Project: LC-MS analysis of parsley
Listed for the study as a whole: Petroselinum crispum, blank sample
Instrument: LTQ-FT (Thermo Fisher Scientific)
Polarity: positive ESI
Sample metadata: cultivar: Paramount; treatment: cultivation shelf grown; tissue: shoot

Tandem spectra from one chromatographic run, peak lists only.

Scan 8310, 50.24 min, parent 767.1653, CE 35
Peak|Mass|norm. int.
1|301.1460|100
2|549.1726|54
3|302.0920|30
4|550.1988|24
5|258.0948|14
6|681.1287|13
7|682.2426|9
8|635.1457|6
9|519.1761|6
10|286.1340|6

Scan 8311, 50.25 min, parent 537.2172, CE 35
Peak|Mass|norm. int.
1|519.4401|100
2|493.3589|30
3|287.2394|23
4|491.3140|19
5|520.4067|16
6|357.1464|15
7|289.0667|14
8|471.1815|13
9|505.3647|12
10|528.0604|11

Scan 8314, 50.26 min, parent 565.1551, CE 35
Peak|Mass|norm. int.
1|271.0707|100
2|317.0876|71
3|433.0822|55
4|479.1854|9
5|547.2504|4

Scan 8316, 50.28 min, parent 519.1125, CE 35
Peak|Mass|norm. int.
1|271.0638|100
2|272.0623|29
3|433.1229|22
4|434.0980|9

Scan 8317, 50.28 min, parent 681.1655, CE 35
Peak|Mass|norm. int.
1|301.1201|100
2|549.1567|49
3|286.1693|10
4|595.1855|5
5|463.1374|5

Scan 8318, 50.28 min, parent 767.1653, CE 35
Peak|Mass|norm. int.
1|301.1268|100
2|549.1699|45
3|302.1430|41
4|550.1336|34
5|258.0588|12
6|681.1423|10
7|682.2217|10
8|519.2144|6
9|635.1268|6
10|286.1157|6

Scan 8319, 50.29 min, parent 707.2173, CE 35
Peak|Mass|norm. int.
1|271.1295|100
2|433.0927|53
3|545.1356|9
4|688.4497|8
5|689.4324|5

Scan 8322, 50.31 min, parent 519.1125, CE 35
Peak|Mass|norm. int.
1|271.0613|100
2|272.0590|35
3|433.1014|19
4|434.0721|8
5|475.1729|4

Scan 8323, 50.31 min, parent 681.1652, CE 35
Peak|Mass|norm. int.
1|301.1014|100
2|549.1685|48
3|286.0812|11
4|463.1825|6
5|595.0866|5

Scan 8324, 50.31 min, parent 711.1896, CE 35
Peak|Mass|norm. int.
1|271.1612|100
2|433.1677|57
3|693.3950|10
4|549.2582|8
5|692.3251|7

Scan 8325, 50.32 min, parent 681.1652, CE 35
Peak|Mass|norm. int.
1|301.1391|100
2|549.1524|50
3|302.1216|20
4|550.2347|19
5|286.0447|11
6|595.1343|6
7|463.1763|4

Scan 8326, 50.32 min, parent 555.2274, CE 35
Peak|Mass|norm. int.
1|253.1527|100
2|538.2573|44
3|271.2291|30
4|512.3873|28
5|537.3588|24
6|254.2092|21
7|519.9957|14
8|392.6553|12
9|528.2300|10
10|479.2344|10

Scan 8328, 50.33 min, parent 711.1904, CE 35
Peak|Mass|norm. int.
1|271.0983|100
2|433.1457|62
3|693.3602|8
4|692.4405|8
5|549.1511|7
6|261.1739|6

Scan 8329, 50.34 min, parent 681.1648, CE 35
Peak|Mass|norm. int.
1|301.1308|100
2|549.1434|49
3|302.1494|20
4|550.1312|18
5|286.1144|12
6|595.1205|7
7|463.1923|5

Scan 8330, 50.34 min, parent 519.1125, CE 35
Peak|Mass|norm. int.
1|272.0795|100
2|271.0735|79
3|273.1443|39
4|434.1483|19
5|435.1635|11
6|433.1254|6

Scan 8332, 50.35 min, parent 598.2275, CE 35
Peak|Mass|norm. int.
1|270.1103|100
2|452.2512|29
3|434.2639|24
4|271.1255|12
5|554.3604|7
6|453.3339|6
7|581.3503|5

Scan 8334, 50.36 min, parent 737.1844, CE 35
Peak|Mass|norm. int.
1|271.0659|100
2|519.1191|80
3|605.1589|40
4|433.1592|7
5|651.1678|6
6|489.1336|5

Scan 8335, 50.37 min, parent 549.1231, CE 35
Peak|Mass|norm. int.
1|301.1004|100
2|463.2250|26
3|505.2374|5

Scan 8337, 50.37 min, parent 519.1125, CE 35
Peak|Mass|norm. int.
1|271.0897|100
2|272.0547|96
3|273.0604|91
4|435.1841|20
5|434.0880|8
6|433.0605|6
7|502.5186|5
8|503.3393|5

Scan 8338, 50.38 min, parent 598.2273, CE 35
Peak|Mass|norm. int.
1|270.1456|100
2|452.2531|30
3|434.2902|20
4|271.1138|12
5|554.3923|7
6|435.2833|6
7|453.4089|4

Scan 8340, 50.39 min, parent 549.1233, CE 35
Peak|Mass|norm. int.
1|301.1157|100
2|463.1245|25
3|505.1584|5

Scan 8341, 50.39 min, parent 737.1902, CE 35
Peak|Mass|norm. int.
1|271.1016|100
2|519.2259|93
3|605.1637|23
4|433.0997|8
5|651.1939|7
6|489.2589|5
7|475.1511|4

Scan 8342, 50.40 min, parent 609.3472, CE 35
Peak|Mass|norm. int.
1|523.0903|100
2|315.2005|34
3|591.2808|21
4|433.2773|17
5|347.2384|14
6|477.1426|13
7|590.4344|11
8|565.3513|10
9|447.1443|7
10|456.1862|6

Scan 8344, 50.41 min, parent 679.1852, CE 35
Peak|Mass|norm. int.
1|647.4026|100
2|516.4566|88
3|661.3658|79
4|660.2720|77
5|271.1434|40
6|431.1538|30
7|499.3951|28
8|593.3173|27
9|547.1240|22
10|651.5523|20

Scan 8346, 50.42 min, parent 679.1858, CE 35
Peak|Mass|norm. int.
1|647.4832|100
2|661.4450|40
3|660.4135|33
4|271.0361|28
5|516.3873|23
6|514.2671|20
7|522.3408|17
8|646.4037|16
9|629.3670|13
10|617.4058|12

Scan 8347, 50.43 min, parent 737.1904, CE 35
Peak|Mass|norm. int.
1|519.1905|100
2|271.1104|85
3|520.2815|30
4|272.0766|15
5|605.1800|8
6|489.2704|6
7|433.1861|6
8|606.2748|5
9|651.1053|4

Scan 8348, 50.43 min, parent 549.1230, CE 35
Peak|Mass|norm. int.
1|301.1227|100
2|302.1518|50
3|463.1265|25
4|464.1531|18
5|505.0452|6

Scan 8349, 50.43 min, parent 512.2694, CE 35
Peak|Mass|norm. int.
1|320.8644|100
2|494.2953|94
3|339.0773|62
4|495.1442|23
5|338.3312|22
6|480.2330|17
7|359.2342|16
8|392.1336|13
9|189.2086|12
10|369.3282|11

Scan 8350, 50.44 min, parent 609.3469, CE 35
Peak|Mass|norm. int.
1|523.1724|100
2|591.1544|52
3|315.1479|39
4|476.9178|24
5|479.1693|16
6|433.0551|14
7|565.3311|13
8|573.1492|12
9|508.4326|11
10|452.1810|11

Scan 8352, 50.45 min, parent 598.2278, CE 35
Peak|Mass|norm. int.
1|270.1340|100
2|452.3311|38
3|434.2460|24
4|554.3832|10
5|252.1863|5
6|416.3019|5

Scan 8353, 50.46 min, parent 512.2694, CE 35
Peak|Mass|norm. int.
1|338.9177|100
2|494.3210|93
3|320.8675|33
4|495.1315|29
5|480.0123|19
6|468.2231|18
7|319.2224|17
8|502.9778|14
9|485.8493|13
10|452.3463|9

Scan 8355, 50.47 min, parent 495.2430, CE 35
Peak|Mass|norm. int.
1|477.3412|100
2|333.3519|31
3|247.1657|25
4|451.2741|25
5|476.2934|18
6|459.4023|17
7|486.3669|14
8|458.3849|11
9|449.2394|11
10|272.2440|10

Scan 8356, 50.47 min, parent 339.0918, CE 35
Peak|Mass|norm. int.
1|320.3354|100
2|321.2515|96
3|250.7205|22
4|323.8379|19
5|293.2736|17
6|311.1120|17
7|307.2061|16
8|297.3018|13
9|309.0669|10
10|294.1424|9

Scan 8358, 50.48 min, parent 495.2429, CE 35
Peak|Mass|norm. int.
1|477.1942|100
2|333.1948|74
3|247.0529|59
4|229.1567|47
5|476.3275|43
6|332.3109|41
7|339.0184|40
8|320.9128|38
9|451.2882|33
10|297.2021|26

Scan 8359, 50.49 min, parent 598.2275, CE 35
Peak|Mass|norm. int.
1|270.1752|100
2|452.2981|36
3|434.2548|24
4|554.4636|8

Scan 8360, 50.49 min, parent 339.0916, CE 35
Peak|Mass|norm. int.
1|320.2817|100
2|321.2383|82
3|311.0486|30
4|324.2784|22
5|294.0574|21
6|307.1544|13
7|303.3455|13
8|250.0500|12
9|302.3190|11
10|311.9320|11

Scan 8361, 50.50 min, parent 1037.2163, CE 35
Peak|Mass|norm. int.
1|956.8654|100
2|949.2091|97
3|999.9011|83
4|965.3043|73
5|794.4717|67
6|1018.5610|66
7|705.1211|65
8|842.5009|63
9|767.4440|63
10|712.4941|49

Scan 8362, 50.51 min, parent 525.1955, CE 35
Peak|Mass|norm. int.
1|481.4368|100
2|507.4760|59
3|289.2061|43
4|286.9878|20
5|492.4029|18
6|452.0993|16
7|363.4506|14
8|274.1306|12
9|276.9312|12
10|506.5838|10

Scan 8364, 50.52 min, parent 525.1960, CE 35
Peak|Mass|norm. int.
1|481.4623|100
2|507.4428|43
3|289.1916|39
4|506.2153|16
5|439.2076|15
6|463.4515|14
7|404.2501|12
8|489.4351|11
9|508.3463|10
10|275.2555|9

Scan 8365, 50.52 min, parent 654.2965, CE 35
Peak|Mass|norm. int.
1|271.0627|100
2|521.1743|84
3|483.0431|76
4|272.0731|76
5|273.1714|57
6|520.3402|45
7|465.0475|38
8|522.1365|32
9|447.0911|28
10|519.1776|15

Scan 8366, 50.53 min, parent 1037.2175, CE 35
Peak|Mass|norm. int.
1|1018.4496|100
2|936.6090|71
3|988.5533|68
4|946.2292|38
5|1008.9031|37
6|750.8557|30
7|1019.5735|28
8|961.4670|28
9|874.1594|23
10|705.1891|23

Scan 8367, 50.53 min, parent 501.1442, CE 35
Peak|Mass|norm. int.
1|457.3784|100
2|271.1484|91
3|483.3279|88
4|456.4930|26
5|482.2941|26
6|339.0176|24
7|464.4073|23
8|415.4050|23
9|289.2295|21
10|465.3427|16

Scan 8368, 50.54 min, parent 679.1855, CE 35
Peak|Mass|norm. int.
1|647.3325|100
2|661.4814|29
3|629.3570|26
4|522.2369|25
5|464.3884|14
6|643.2604|13
7|665.6654|8
8|648.4247|7
9|271.2534|7
10|557.4388|6

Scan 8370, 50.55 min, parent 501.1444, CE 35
Peak|Mass|norm. int.
1|457.3228|100
2|483.3385|58
3|325.2639|30
4|482.3351|24
5|339.1381|20
6|438.8827|18
7|413.2759|15
8|186.9629|11
9|321.1014|10
10|369.3699|10

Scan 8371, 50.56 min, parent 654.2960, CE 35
Peak|Mass|norm. int.
1|271.0883|100
2|521.1959|87
3|272.1366|76
4|482.9225|70
5|273.0890|47
6|520.3785|39
7|465.0685|35
8|446.9985|30
9|522.1663|20
10|519.0579|17

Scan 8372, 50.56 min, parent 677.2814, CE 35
Peak|Mass|norm. int.
1|501.1670|100
2|659.0992|73
3|653.8879|65
4|271.0738|33
5|500.2721|33
6|649.3307|22
7|645.5441|18
8|641.5220|18
9|590.8709|16
10|633.3175|16

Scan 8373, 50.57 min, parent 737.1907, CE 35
Peak|Mass|norm. int.
1|520.1282|100
2|271.1002|65
3|272.0858|51
4|519.1420|40
5|521.1736|25
6|652.0980|7
7|273.1733|6
8|434.1439|5
9|433.0507|5
10|490.2596|5

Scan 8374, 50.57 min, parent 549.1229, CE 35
Peak|Mass|norm. int.
1|301.1298|100
2|302.1569|99
3|303.1971|91
4|465.2317|46
5|464.3267|23
6|507.2982|14
7|463.1684|11
8|533.1364|7
9|506.3634|5

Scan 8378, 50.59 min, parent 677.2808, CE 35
Peak|Mass|norm. int.
1|501.2953|100
2|659.4503|80
3|654.1238|73
4|658.3543|31
5|645.2476|31
6|500.3845|29
7|465.5336|26
8|271.2749|20
9|545.1653|19
10|561.0976|16

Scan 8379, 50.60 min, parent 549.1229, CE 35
Peak|Mass|norm. int.
1|302.1586|100
2|301.1309|99
3|303.1384|77
4|465.2084|46
5|464.1161|25
6|533.1124|8
7|507.2906|8
8|506.2862|7
9|463.1626|7

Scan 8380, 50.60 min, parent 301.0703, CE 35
Peak|Mass|norm. int.
1|286.0640|100
2|287.1053|13

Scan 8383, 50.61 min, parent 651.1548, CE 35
Peak|Mass|norm. int.
1|271.0479|100
2|519.1507|62
3|272.1714|16
4|520.1594|14
5|565.0641|6
6|433.0620|5

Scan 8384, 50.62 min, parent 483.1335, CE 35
Peak|Mass|norm. int.
1|465.0781|100
2|446.9591|50
3|359.2037|26
4|464.2030|26
5|309.3024|19
6|306.9896|17
7|439.3204|14
8|289.0178|8
9|320.3994|8
10|162.8628|8

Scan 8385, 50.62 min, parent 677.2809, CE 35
Peak|Mass|norm. int.
1|502.1782|100
2|659.3400|58
3|634.5474|51
4|645.3366|35
5|336.0164|30
6|660.2453|27
7|590.0814|26
8|649.2841|25
9|564.8367|21
10|660.8553|20

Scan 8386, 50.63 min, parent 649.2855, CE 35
Peak|Mass|norm. int.
1|464.3231|100
2|617.2929|100
3|508.1063|45
4|522.2079|38
5|631.4453|17
6|490.3408|17
7|599.2786|15
8|315.1254|13
9|630.8375|8
10|613.3218|4

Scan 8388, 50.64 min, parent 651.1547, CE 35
Peak|Mass|norm. int.
1|271.0760|100
2|519.1443|61
3|618.2708|6
4|565.1238|6
5|433.1837|6
6|475.2585|4
7|465.3347|4

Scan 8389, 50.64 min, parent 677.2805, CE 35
Peak|Mass|norm. int.
1|502.4915|100
2|660.2658|97
3|646.1418|44
4|501.4450|38
5|645.1467|37
6|272.2053|30
7|430.1253|26
8|553.7125|26
9|659.4058|25
10|633.7598|22

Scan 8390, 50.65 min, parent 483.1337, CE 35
Peak|Mass|norm. int.
1|465.1324|100
2|447.1405|31
3|359.2728|28
4|464.3820|28
5|309.1532|24
6|421.3385|14
7|439.3177|14
8|429.1070|11
9|307.1371|9
10|423.4525|9

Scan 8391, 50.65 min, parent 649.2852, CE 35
Peak|Mass|norm. int.
1|464.3835|100
2|617.2303|100
3|508.0769|44
4|522.2181|34
5|490.1738|19
6|631.4539|18
7|599.2663|16
8|315.2801|10
9|630.7403|8
10|613.2813|5

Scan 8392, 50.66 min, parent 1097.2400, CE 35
Peak|Mass|norm. int.
1|1052.7346|100
2|1078.7769|49
3|1010.7692|40
4|1080.4163|38
5|603.0541|36
6|934.7743|21
7|1053.8295|20
8|918.0692|20
9|877.2059|18
10|1000.6398|17

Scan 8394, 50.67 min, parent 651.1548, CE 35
Peak|Mass|norm. int.
1|271.0859|100
2|519.2241|60
3|433.1476|6
4|565.2163|6
5|618.2758|5
6|475.2061|4

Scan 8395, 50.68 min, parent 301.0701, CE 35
Peak|Mass|norm. int.
1|286.0818|100
2|287.0953|13

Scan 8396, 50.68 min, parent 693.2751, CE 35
Peak|Mass|norm. int.
1|519.2255|100
2|271.1298|84
3|661.3621|60
4|675.5403|39
5|415.1072|38
6|674.8752|30
7|617.3164|26
8|649.7643|22
9|599.2725|19
10|478.4250|17

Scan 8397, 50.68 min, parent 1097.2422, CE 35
Peak|Mass|norm. int.
1|1052.4541|100
2|603.2857|43
3|1053.6279|35
4|1023.6436|30
5|787.5085|21
6|625.3082|18
7|1004.2839|16
8|1010.4685|15
9|706.2820|14
10|1078.8810|14

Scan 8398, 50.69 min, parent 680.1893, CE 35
Peak|Mass|norm. int.
1|647.3087|100
2|661.3752|42
3|522.3004|37
4|629.2808|24
5|662.3882|15
6|643.4101|15
7|603.3624|9
8|271.9885|9
9|302.0166|9
10|508.3964|8

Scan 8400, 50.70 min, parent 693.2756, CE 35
Peak|Mass|norm. int.
1|519.2601|100
2|271.1095|52
3|675.3197|25
4|674.4753|24
5|661.6025|21
6|649.2238|13
7|521.4333|11
8|517.0668|10
9|539.5718|9
10|475.0679|9

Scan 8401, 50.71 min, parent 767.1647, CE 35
Peak|Mass|norm. int.
1|635.2258|100
2|301.0847|87
3|549.2153|20
4|734.2910|18
5|609.3080|10
6|681.2279|8
7|591.3430|5
8|258.1624|5
9|577.3107|4

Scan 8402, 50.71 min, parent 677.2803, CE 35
Peak|Mass|norm. int.
1|647.5409|100
2|271.2130|89
3|660.3528|71
4|643.4030|60
5|516.4019|49
6|661.3970|43
7|522.3284|39
8|503.2769|35
9|461.1493|34
10|635.2514|30

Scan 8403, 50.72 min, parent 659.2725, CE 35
Peak|Mass|norm. int.
1|627.3884|100
2|483.3176|11
3|506.3278|6
4|303.1987|4

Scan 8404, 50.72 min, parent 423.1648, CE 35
Peak|Mass|norm. int.
1|261.1547|100
2|405.3016|51
3|243.1531|48
4|404.3728|18
5|413.4572|14
6|368.9980|11
7|387.1379|11
8|406.3717|7
9|362.1541|7
10|357.3516|7

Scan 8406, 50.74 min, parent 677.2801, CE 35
Peak|Mass|norm. int.
1|647.2941|100
2|271.2248|90
3|660.2982|71
4|661.4329|63
5|522.2813|39
6|629.1895|37
7|643.3583|28
8|490.3045|25
9|635.3278|23
10|515.3655|23

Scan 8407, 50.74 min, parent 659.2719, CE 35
Peak|Mass|norm. int.
1|627.3040|100
2|483.4193|5
3|506.2508|5
4|303.2536|5

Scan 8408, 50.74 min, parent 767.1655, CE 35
Peak|Mass|norm. int.
1|635.1756|100
2|301.1182|81
3|549.1656|21
4|734.2936|17
5|681.1249|9
6|257.9819|8
7|609.2642|8
8|591.2195|6
9|730.3145|5
10|716.2450|5

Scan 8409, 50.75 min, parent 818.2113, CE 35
Peak|Mass|norm. int.
1|519.2230|100
2|271.0717|43
3|570.1881|15
4|433.1516|6
5|552.4423|5
6|799.7726|5

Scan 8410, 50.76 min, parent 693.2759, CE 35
Peak|Mass|norm. int.
1|520.3433|100
2|676.4279|75
3|272.1713|72
4|271.0605|51
5|662.2709|49
6|661.3099|45
7|445.5225|32
8|675.3817|25
9|649.7219|23
10|519.2518|16

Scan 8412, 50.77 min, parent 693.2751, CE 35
Peak|Mass|norm. int.
1|676.5173|100
2|271.0898|98
3|675.3370|66
4|520.2733|62
5|272.0594|56
6|519.4282|38
7|644.2419|32
8|671.0209|31
9|570.6570|30
10|679.9365|25

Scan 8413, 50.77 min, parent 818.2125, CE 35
Peak|Mass|norm. int.
1|519.2179|100
2|271.1355|41
3|570.2440|15
4|433.1298|6
5|552.3531|6

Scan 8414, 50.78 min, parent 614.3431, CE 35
Peak|Mass|norm. int.
1|596.2790|100
2|595.3506|40
3|568.4411|26
4|573.1620|25
5|578.0578|24
6|590.7824|22
7|420.5157|21
8|434.2659|20
9|571.4100|19
10|445.4556|19

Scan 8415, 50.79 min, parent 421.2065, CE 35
Peak|Mass|norm. int.
1|385.0803|100
2|403.1694|71
3|402.3765|28
4|366.9005|12
5|360.9613|8
6|265.1159|8
7|285.1689|6
8|393.2668|6
9|412.3676|5
10|392.2763|5

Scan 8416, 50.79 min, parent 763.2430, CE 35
Peak|Mass|norm. int.
1|271.1199|100
2|433.1887|66
3|745.4755|32
4|583.0565|29
5|744.7450|21
6|601.1002|15
7|731.2838|8
8|519.3635|8
9|719.5392|8
10|727.2534|8

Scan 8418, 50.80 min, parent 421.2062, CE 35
Peak|Mass|norm. int.
1|385.0852|100
2|403.1713|66
3|402.4742|38
4|367.0375|16
5|392.2425|12
6|393.1926|11
7|384.4359|10
8|264.9754|9
9|411.4753|9
10|404.3584|6

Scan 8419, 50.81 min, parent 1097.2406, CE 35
Peak|Mass|norm. int.
1|1053.8008|100
2|1080.5115|41
3|1083.4734|40
4|1006.9111|29
5|993.3508|25
6|1078.7036|16
7|783.0688|15
8|810.5420|12
9|900.9507|11
10|1079.6030|9

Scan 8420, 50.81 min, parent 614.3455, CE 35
Peak|Mass|norm. int.
1|596.3737|100
2|595.2781|27
3|569.4323|17
4|597.3062|15
5|571.1540|15
6|467.4387|11
7|581.2871|11
8|485.1625|10
9|552.3768|9
10|461.0252|9

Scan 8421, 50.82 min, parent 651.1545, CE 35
Peak|Mass|norm. int.
1|271.0957|100
2|272.0409|98
3|520.2016|95
4|519.3210|32
5|521.2455|19
6|273.1371|14
7|566.1375|9
8|434.2439|8
9|634.3350|5
10|476.2187|5

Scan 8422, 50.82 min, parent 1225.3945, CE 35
Peak|Mass|norm. int.
1|1125.1458|100
2|1138.2948|26
3|1111.1508|24
4|622.4148|23
5|758.3711|22
6|685.9985|18
7|1194.6755|17
8|845.2562|17
9|1131.5388|16
10|738.6222|15

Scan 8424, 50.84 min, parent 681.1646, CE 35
Peak|Mass|norm. int.
1|301.1331|100
2|549.1701|47
3|286.1295|9
4|595.2056|6

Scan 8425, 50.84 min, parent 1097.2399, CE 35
Peak|Mass|norm. int.
1|1053.6078|100
2|1079.5303|27
3|1080.3251|26
4|1054.6158|17
5|603.5043|11
6|617.2842|9
7|695.7516|9
8|1078.6648|8
9|902.9507|8
10|678.2267|7

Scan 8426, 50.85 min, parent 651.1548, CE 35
Peak|Mass|norm. int.
1|271.1017|100
2|520.1859|96
3|272.0704|92
4|519.1611|24
5|521.2191|18
6|273.1197|10
7|566.0728|9
8|434.1628|6
9|476.1586|5

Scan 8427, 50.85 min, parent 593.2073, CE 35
Peak|Mass|norm. int.
1|575.3143|100
2|574.4088|73
3|487.2037|36
4|573.6252|28
5|507.2333|26
6|469.0780|22
7|547.2792|20
8|533.1339|19
9|524.9362|18
10|549.6036|17

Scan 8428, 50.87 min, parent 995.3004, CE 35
Peak|Mass|norm. int.
1|977.3999|100
2|519.2126|81
3|976.5731|29
4|959.3300|29
5|814.4950|14
6|832.4656|12
7|894.1505|12
8|729.3002|10
9|940.6890|9
10|941.4185|9

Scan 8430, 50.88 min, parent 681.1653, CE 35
Peak|Mass|norm. int.
1|301.0961|100
2|549.1819|52
3|286.1296|10
4|595.2386|6
5|463.1259|5
6|505.0978|4

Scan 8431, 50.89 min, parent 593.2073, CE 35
Peak|Mass|norm. int.
1|575.3256|100
2|486.9637|72
3|574.4692|67
4|555.4965|42
5|507.0071|36
6|549.4791|26
7|417.3449|23
8|532.4788|18
9|548.3754|17
10|512.2568|13

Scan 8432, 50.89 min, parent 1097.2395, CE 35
Peak|Mass|norm. int.
1|998.2257|100
2|1080.4329|93
3|1053.2646|38
4|935.9017|36
5|621.4869|25
6|1005.3656|22
7|576.0327|20
8|653.7147|19
9|452.1462|19
10|730.3570|19

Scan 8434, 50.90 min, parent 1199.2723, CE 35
Peak|Mass|norm. int.
1|1180.2954|100
2|1161.3372|63
3|1181.1235|59
4|1154.7146|56
5|1036.6696|54
6|1031.2472|50
7|1162.8997|42
8|588.4653|35
9|649.1935|33
10|817.0270|31

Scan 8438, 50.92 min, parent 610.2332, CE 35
Peak|Mass|norm. int.
1|309.1506|100
2|538.9926|40
3|557.0632|30
4|521.0151|19
5|290.9406|12
6|345.0787|11
7|575.1728|11
8|591.2207|10
9|592.3795|9
10|556.4598|8

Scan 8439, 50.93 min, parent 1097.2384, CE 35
Peak|Mass|norm. int.
1|1039.1139|100
2|1080.5110|95
3|1054.6108|70
4|962.7317|66
5|458.2407|42
6|904.2789|32
7|926.4379|32
8|591.1910|27
9|414.1707|27
10|880.2266|27

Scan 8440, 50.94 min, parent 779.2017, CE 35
Peak|Mass|norm. int.
1|519.1692|100
2|271.0953|93
3|433.1927|13
4|531.2870|7
5|760.2835|7
6|475.1659|5

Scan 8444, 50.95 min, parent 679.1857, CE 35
Peak|Mass|norm. int.
1|271.1494|100
2|660.2914|32
3|647.3428|20
4|661.3598|18
5|646.3475|14
6|593.1769|10
7|519.1010|8
8|522.3441|5
9|628.3302|5
10|547.2508|5

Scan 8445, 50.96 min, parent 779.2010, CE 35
Peak|Mass|norm. int.
1|519.1650|100
2|271.0556|95
3|433.1498|10
4|531.2618|6
5|475.1656|5
6|761.2440|4

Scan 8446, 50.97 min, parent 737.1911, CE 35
Peak|Mass|norm. int.
1|271.0541|100
2|519.1162|78
3|605.2452|11
4|489.2468|8
5|433.0668|7
6|651.1653|6
